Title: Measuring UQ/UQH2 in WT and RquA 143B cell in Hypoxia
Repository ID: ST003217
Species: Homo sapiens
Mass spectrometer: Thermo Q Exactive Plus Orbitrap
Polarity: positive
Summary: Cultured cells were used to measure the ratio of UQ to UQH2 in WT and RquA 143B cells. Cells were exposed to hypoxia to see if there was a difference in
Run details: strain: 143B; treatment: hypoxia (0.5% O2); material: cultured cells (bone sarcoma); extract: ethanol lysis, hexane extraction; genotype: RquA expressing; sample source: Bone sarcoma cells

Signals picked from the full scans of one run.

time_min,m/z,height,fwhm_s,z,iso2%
4.46,843.626,1.2e6,2,-,-
4.46,844.651,9.0e5,3,-,-
4.46,604.605,8.5e5,3,1,-
4.46,735.573,8.1e5,4,-,-
4.46,858.686,5.8e5,4,-,-
4.46,648.630,5.6e5,4,-,-
4.46,838.628,5.2e5,6,1,-
4.46,705.597,4.2e5,5,-,-
4.46,863.670,3.8e5,3,-,-
4.46,804.596,2.6e5,4,-,-
4.46,846.661,2.3e5,2,-,-
4.46,865.657,2.1e5,6,-,-
4.46,728.522,2.0e5,2,1,-
4.46,889.694,1.9e5,5,-,-
4.46,994.723,1.8e5,4,1,-
4.46,891.703,1.7e5,5,-,-
4.46,845.671,3.8e5,5,-,-
4.46,842.667,2.2e5,4,-,-
4.46,890.677,1.9e5,5,-,-
4.46,633.510,1.8e5,3,-,-
4.46,778.565,5.3e5,5,-,-
4.46,764.522,4.1e5,5,-,-
4.46,896.706,2.1e5,6,1,-
4.46,810.692,6.6e6,4,1,-
4.46,792.690,2.9e6,4,1,-
4.46,809.584,1.5e6,3,-,-
4.46,752.558,4.5e5,5,-,-
4.46,649.633,2.7e5,4,-,-
4.46,615.622,2.0e5,2,-,-
4.47,972.739,2.1e5,5,-,-
4.47,781.580,8.7e6,3,1,20
4.47,807.594,4.0e6,2,-,-
4.47,808.580,3.7e6,3,-,-
4.47,755.569,4.2e5,2,-,-
4.47,605.548,2.4e5,2,1,-
4.47,828.677,3.0e5,6,1,-
4.48,812.711,4.1e6,2,-,-
4.48,776.637,1.4e6,5,1,-
4.48,652.657,1.8e5,3,-,-
4.48,868.683,1.8e5,6,-,-
